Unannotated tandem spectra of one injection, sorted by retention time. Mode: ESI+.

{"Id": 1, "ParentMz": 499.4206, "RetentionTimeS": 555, "mzs": [77.006, 95.084, 99.118, 105.004, 117.058, 151.111, 199.153, 223.205, 263.234, 374.352, 462.404, 483.502, 497.391, 499.424], "intensities": [21, 20, 16, 21, 15, 19, 18, 16, 14, 15, 16, 20, 16, 100]}

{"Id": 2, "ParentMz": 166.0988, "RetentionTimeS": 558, "mzs": [124.087, 166.096], "intensities": [32, 100]}

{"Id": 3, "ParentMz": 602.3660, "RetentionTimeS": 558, "mzs": [101.069, 111.082, 123.118, 125.025, 177.151, 179.002, 229.001, 265.081, 329.173, 413.378, 528.473, 600.446, 600.494, 602.366], "intensities": [6, 7, 12, 6, 5, 5, 7, 5, 5, 5, 7, 6, 10, 100]}

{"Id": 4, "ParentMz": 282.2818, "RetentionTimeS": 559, "mzs": [83.089, 125.095, 213.187, 224.206, 240.266, 248.244, 265.255, 280.271, 282.284], "intensities": [19, 17, 15, 11, 24, 12, 13, 16, 100]}

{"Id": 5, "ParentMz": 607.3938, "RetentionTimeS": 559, "mzs": [120.986, 255.241, 289.184, 327.085, 383.145, 384.156, 439.204, 495.273, 496.276, 503.524, 551.317, 563.379, 605.531, 607.387], "intensities": [18, 26, 60, 25, 51, 16, 39, 42, 20, 22, 29, 21, 19, 100]}

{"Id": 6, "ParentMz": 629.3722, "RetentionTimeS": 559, "mzs": [151.098, 194.997, 196.138, 253.155, 372.102, 402.241, 528.359, 557.521, 558.531, 559.543, 563.505, 591.539, 627.584, 629.373], "intensities": [24, 26, 25, 43, 21, 22, 20, 28, 23, 20, 20, 21, 40, 100]}

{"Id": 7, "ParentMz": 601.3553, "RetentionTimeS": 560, "mzs": [164.988, 178.999, 179.994, 263.096, 314.195, 470.304, 478.466, 502.452, 521.458, 528.472, 537.411, 599.507, 599.574, 601.356], "intensities": [4, 8, 5, 8, 6, 5, 5, 6, 4, 13, 5, 5, 5, 100]}

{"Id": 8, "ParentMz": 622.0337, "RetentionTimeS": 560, "mzs": [123.084, 238.094, 272.930, 289.021, 320.106, 365.205, 379.095, 488.400, 539.997, 541.044, 558.005, 560.426, 601.522, 622.030], "intensities": [6, 5, 6, 7, 6, 8, 8, 7, 12, 8, 8, 5, 11, 100]}

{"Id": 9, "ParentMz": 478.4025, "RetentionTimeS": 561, "mzs": [82.990, 96.086, 168.137, 169.204, 197.097, 251.175, 292.199, 403.422, 419.364, 419.453, 420.366, 432.338, 443.499, 476.408], "intensities": [100, 15, 11, 12, 13, 75, 12, 15, 81, 12, 40, 11, 15, 15]}

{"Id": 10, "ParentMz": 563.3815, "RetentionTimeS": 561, "mzs": [97.101, 102.983, 105.014, 111.114, 120.995, 121.999, 122.995, 125.130, 167.181, 169.191, 289.183, 290.185, 310.309, 543.460], "intensities": [14, 15, 3, 6, 100, 6, 5, 4, 6, 3, 32, 3, 6, 5]}

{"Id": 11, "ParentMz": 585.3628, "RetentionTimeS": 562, "mzs": [123.116, 185.057, 198.065, 255.004, 279.142, 312.174, 313.180, 314.190, 315.181, 345.154, 346.153, 347.151, 583.473, 585.363], "intensities": [2, 2, 2, 2, 2, 5, 31, 4, 2, 22, 4, 6, 2, 100]}

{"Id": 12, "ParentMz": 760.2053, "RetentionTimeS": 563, "mzs": [207.037, 223.063, 224.066, 267.002, 281.050, 282.050, 299.063, 341.016, 355.070, 356.070, 357.069, 371.104, 447.108, 760.202], "intensities": [15, 48, 19, 33, 53, 16, 30, 17, 100, 21, 17, 63, 16, 52]}

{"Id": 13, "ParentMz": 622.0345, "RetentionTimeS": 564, "mzs": [150.095, 225.929, 229.918, 232.923, 245.933, 288.924, 292.949, 310.949, 359.352, 453.993, 471.943, 541.007, 561.435, 622.026], "intensities": [13, 13, 10, 13, 13, 15, 13, 14, 12, 10, 12, 10, 10, 100]}

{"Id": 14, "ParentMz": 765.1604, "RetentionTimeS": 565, "mzs": [223.061, 225.049, 286.011, 343.014, 355.082, 357.065, 372.098, 374.111, 376.076, 727.521, 762.183, 763.197, 763.537, 765.160], "intensities": [14, 13, 17, 17, 18, 18, 16, 15, 13, 14, 48, 36, 14, 100]}

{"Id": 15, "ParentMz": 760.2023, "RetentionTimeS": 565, "mzs": [223.064, 224.061, 281.051, 282.051, 283.030, 285.010, 299.057, 341.019, 355.069, 356.069, 359.030, 371.100, 429.085, 760.198], "intensities": [28, 15, 43, 24, 27, 36, 47, 44, 45, 40, 18, 100, 15, 80]}

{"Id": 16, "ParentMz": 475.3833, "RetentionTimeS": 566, "mzs": [85.105, 97.105, 102.981, 111.118, 120.996, 125.129, 127.147, 139.001, 289.185, 290.297, 307.196, 309.162, 309.194, 475.383], "intensities": [14, 5, 4, 5, 100, 4, 5, 6, 10, 4, 12, 4, 6, 9]}

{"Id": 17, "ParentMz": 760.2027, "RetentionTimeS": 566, "mzs": [198.157, 223.064, 265.015, 281.050, 285.010, 299.060, 355.066, 357.069, 371.107, 372.106, 373.098, 429.088, 445.124, 760.196], "intensities": [21, 61, 21, 69, 52, 89, 100, 36, 46, 32, 29, 25, 26, 50]}

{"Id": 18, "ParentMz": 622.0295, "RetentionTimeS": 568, "mzs": [223.175, 335.297, 336.348, 343.064, 381.451, 399.147, 411.982, 540.004, 578.421, 619.444, 619.479, 619.609, 620.365, 622.034], "intensities": [8, 7, 7, 7, 9, 15, 9, 17, 7, 10, 12, 9, 8, 100]}

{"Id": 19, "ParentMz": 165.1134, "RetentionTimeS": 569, "mzs": [82.062, 124.084, 125.081, 148.100, 165.111], "intensities": [5, 39, 20, 15, 100]}

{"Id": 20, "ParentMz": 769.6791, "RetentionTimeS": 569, "mzs": [179.000, 194.996, 197.012, 198.986, 210.983, 213.009, 214.992, 219.033, 228.997, 236.023, 249.072, 503.372, 767.170, 769.679], "intensities": [20, 17, 21, 25, 17, 26, 20, 20, 30, 18, 19, 16, 20, 100]}

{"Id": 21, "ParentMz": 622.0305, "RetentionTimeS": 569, "mzs": [201.979, 223.070, 267.930, 288.929, 327.335, 329.144, 331.959, 371.961, 387.300, 413.411, 455.992, 511.246, 619.512, 622.032], "intensities": [10, 16, 10, 9, 10, 10, 14, 9, 11, 11, 11, 13, 9, 100]}

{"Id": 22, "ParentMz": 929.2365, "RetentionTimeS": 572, "mzs": [146.124, 226.036, 241.002, 252.973, 259.208, 266.999, 285.009, 355.077, 357.072, 371.101, 372.095, 430.087, 925.738, 926.733], "intensities": [53, 52, 44, 46, 43, 100, 44, 55, 59, 83, 56, 52, 45, 74]}

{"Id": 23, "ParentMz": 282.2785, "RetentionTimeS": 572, "mzs": [119.084, 160.081, 177.091, 223.204, 226.212, 240.265, 247.245, 266.712, 282.276], "intensities": [20, 12, 10, 14, 5, 23, 16, 5, 100]}

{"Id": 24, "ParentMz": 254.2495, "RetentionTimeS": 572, "mzs": [97.097, 213.102, 214.118], "intensities": [83, 17, 100]}

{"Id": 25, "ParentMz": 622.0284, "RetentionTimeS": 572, "mzs": [267.941, 269.920, 274.929, 281.290, 290.919, 299.302, 329.951, 333.946, 367.204, 454.045, 477.991, 539.997, 620.518, 622.025], "intensities": [10, 12, 9, 10, 10, 9, 9, 9, 11, 11, 11, 9, 13, 100]}

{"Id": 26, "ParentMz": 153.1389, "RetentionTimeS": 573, "mzs": [110.054, 153.138], "intensities": [3, 100]}

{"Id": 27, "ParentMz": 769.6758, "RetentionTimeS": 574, "mzs": [165.994, 179.006, 180.005, 180.990, 194.998, 197.009, 210.991, 213.009, 283.110, 298.097, 317.111, 319.125, 767.601, 769.669], "intensities": [19, 23, 16, 15, 14, 14, 14, 23, 16, 11, 18, 15, 23, 100]}

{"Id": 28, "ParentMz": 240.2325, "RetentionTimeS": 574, "mzs": [195.155, 198.226, 200.130, 240.229], "intensities": [14, 36, 11, 100]}

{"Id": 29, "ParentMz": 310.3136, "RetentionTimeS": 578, "mzs": [154.047, 200.070, 213.102, 253.148, 268.297, 274.186, 292.271, 308.262, 310.311], "intensities": [14, 23, 21, 20, 16, 12, 21, 16, 100]}

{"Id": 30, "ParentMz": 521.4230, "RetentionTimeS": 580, "mzs": [223.234, 281.053, 297.134, 346.284, 457.323, 465.445, 503.491, 504.482, 518.398, 518.461, 521.420], "intensities": [5, 11, 3, 6, 5, 3, 7, 4, 5, 5, 100]}

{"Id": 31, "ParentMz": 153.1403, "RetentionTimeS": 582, "mzs": [110.072, 135.069, 153.139], "intensities": [36, 18, 100]}

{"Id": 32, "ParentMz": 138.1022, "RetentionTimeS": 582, "mzs": [137.079, 137.112, 138.103], "intensities": [30, 45, 100]}

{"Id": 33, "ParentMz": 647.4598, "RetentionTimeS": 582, "mzs": [157.115, 236.947, 386.236, 405.207, 423.209, 424.211, 479.270, 480.275, 535.324, 536.337, 591.390, 605.990, 629.586, 647.452], "intensities": [31, 16, 18, 14, 14, 15, 49, 17, 63, 37, 50, 12, 17, 100]}

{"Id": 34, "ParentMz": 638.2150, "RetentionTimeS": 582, "mzs": [284.033, 596.331, 619.533, 635.151, 636.545, 638.224], "intensities": [24, 22, 12, 19, 22, 100]}

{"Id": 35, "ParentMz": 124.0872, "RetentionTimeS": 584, "mzs": [84.045, 124.087], "intensities": [1, 100]}

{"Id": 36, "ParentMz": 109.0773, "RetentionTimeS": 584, "mzs": [108.083, 109.077, 109.105, 109.221], "intensities": [13, 100, 10, 3]}

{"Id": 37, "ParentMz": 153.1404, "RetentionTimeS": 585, "mzs": [152.084, 152.122, 153.101, 153.137, 153.182], "intensities": [14, 13, 24, 100, 6]}

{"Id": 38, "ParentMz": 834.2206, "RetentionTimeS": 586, "mzs": [281.063, 297.082, 299.056, 341.022, 342.012, 355.069, 357.067, 360.041, 371.095, 373.090, 389.248, 445.123, 831.719, 834.211], "intensities": [52, 53, 80, 64, 64, 85, 44, 59, 100, 58, 41, 76, 56, 66]}

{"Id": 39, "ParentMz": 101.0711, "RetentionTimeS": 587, "mzs": [100.071, 101.071, 101.248, 101.294], "intensities": [9, 100, 3, 2]}

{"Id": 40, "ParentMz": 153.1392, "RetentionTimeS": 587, "mzs": [152.068, 152.806, 153.061, 153.090, 153.140], "intensities": [21, 7, 16, 19, 100]}

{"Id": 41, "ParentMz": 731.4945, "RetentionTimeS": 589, "mzs": [327.071, 341.117, 439.202, 495.277, 496.270, 607.396, 663.457, 663.476, 664.463, 686.445, 687.443, 688.450, 726.511, 728.473], "intensities": [8, 6, 7, 5, 11, 5, 6, 7, 8, 60, 100, 17, 5, 8]}

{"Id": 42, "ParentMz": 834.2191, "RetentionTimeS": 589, "mzs": [169.139, 170.151, 173.083, 175.091, 223.067, 281.058, 285.018, 299.060, 300.067, 356.067, 371.100, 429.081, 663.451, 834.228], "intensities": [23, 23, 20, 23, 50, 22, 28, 44, 33, 35, 66, 33, 29, 100]}

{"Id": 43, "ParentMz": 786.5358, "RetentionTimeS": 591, "mzs": [123.092, 124.087, 125.083, 327.082, 383.139, 439.203, 495.265, 496.268, 551.325, 607.393, 663.452, 664.455, 665.461, 786.525], "intensities": [19, 100, 32, 4, 4, 10, 18, 4, 12, 9, 38, 15, 4, 5]}

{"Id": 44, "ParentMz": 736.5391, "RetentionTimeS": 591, "mzs": [75.102, 439.199, 495.264, 495.296, 496.264, 607.398, 608.395, 649.298, 663.455, 664.454, 665.458, 704.338, 733.494, 736.536], "intensities": [10, 8, 17, 19, 10, 32, 18, 10, 44, 24, 11, 9, 11, 100]}

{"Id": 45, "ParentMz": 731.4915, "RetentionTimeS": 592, "mzs": [439.220, 495.255, 663.451, 664.462, 685.432, 686.435, 686.518, 687.440, 688.441, 689.455, 727.464, 728.461, 729.470, 731.491], "intensities": [3, 2, 7, 5, 7, 47, 4, 100, 26, 9, 4, 4, 3, 19]}

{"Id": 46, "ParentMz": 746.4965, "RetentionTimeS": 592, "mzs": [83.059, 327.072, 383.138, 439.197, 440.203, 495.259, 496.272, 551.327, 552.329, 607.387, 608.396, 663.451, 664.456, 685.442], "intensities": [34, 18, 13, 52, 16, 53, 21, 47, 23, 38, 14, 100, 40, 12]}

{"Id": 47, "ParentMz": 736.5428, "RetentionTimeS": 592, "mzs": [383.142, 439.195, 439.220, 494.299, 495.266, 552.341, 573.013, 607.376, 609.384, 663.452, 664.455, 665.452, 733.487, 736.536], "intensities": [19, 25, 15, 11, 25, 15, 13, 12, 13, 55, 35, 15, 23, 100]}

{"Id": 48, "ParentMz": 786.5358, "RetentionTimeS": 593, "mzs": [123.092, 124.087, 125.082, 126.100, 383.140, 439.206, 495.269, 496.269, 551.332, 607.392, 663.456, 664.457, 665.468, 786.540], "intensities": [20, 100, 29, 4, 9, 9, 14, 6, 12, 8, 30, 13, 4, 9]}

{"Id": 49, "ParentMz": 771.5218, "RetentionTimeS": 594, "mzs": [108.077, 109.078, 110.077, 111.064, 111.088, 113.072, 164.983, 180.978, 281.103, 371.098, 445.155, 767.257, 769.677, 769.714], "intensities": [26, 91, 95, 46, 59, 59, 42, 25, 22, 28, 24, 22, 100, 62]}

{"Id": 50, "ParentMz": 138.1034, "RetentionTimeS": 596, "mzs": [80.947, 95.055, 97.082, 116.972, 121.072], "intensities": [79, 99, 100, 71, 79]}

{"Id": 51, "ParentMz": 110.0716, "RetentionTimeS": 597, "mzs": [109.077, 110.072, 110.103, 110.190], "intensities": [10, 100, 3, 1]}

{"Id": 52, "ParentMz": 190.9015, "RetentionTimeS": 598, "mzs": [134.120, 148.093, 149.049, 149.933, 175.105], "intensities": [11, 100, 70, 39, 75]}

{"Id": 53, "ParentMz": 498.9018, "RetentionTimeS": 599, "mzs": [196.998, 214.915, 216.907, 243.050, 253.024, 258.956, 292.954, 350.749, 369.087, 392.796, 400.777, 430.206, 441.746, 467.327], "intensities": [30, 100, 26, 29, 34, 34, 34, 23, 27, 22, 22, 31, 44, 25]}

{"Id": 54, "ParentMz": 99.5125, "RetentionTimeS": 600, "mzs": [78.998, 79.018, 79.996, 83.997, 87.003, 88.004, 88.024, 88.974, 89.001, 91.009, 92.948, 94.001, 97.010, 98.007], "intensities": [56, 13, 10, 11, 43, 89, 15, 12, 73, 16, 18, 14, 100, 42]}

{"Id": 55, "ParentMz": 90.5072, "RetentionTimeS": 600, "mzs": [77.998, 78.998, 79.017, 79.994, 83.933, 83.994, 86.989, 87.005, 87.122, 88.004, 88.023, 89.000], "intensities": [43, 27, 19, 14, 8, 24, 9, 49, 3, 100, 20, 47]}

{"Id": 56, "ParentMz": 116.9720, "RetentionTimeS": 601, "mzs": [76.003, 76.925, 97.934, 108.962, 113.968, 116.972], "intensities": [38, 26, 24, 43, 23, 100]}

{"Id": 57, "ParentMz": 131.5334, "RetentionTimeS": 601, "mzs": [90.978, 97.018, 100.013, 108.984, 111.020, 113.962, 115.961, 116.975, 118.972, 119.014, 120.954, 121.966, 122.024, 128.968], "intensities": [46, 26, 73, 24, 81, 100, 31, 31, 38, 45, 24, 33, 38, 43]}

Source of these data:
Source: Homo sapiens
Acquired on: maXis
Preparation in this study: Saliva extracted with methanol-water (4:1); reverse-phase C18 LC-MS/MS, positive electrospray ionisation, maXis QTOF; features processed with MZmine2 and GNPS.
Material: saliva
Clinical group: healthy, caries free
Method: C18 reverse phase, ESI positive, maXis
Dentition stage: Mixed
Extract: methanol-water (4:1)
Study: Children Saliva
Accession: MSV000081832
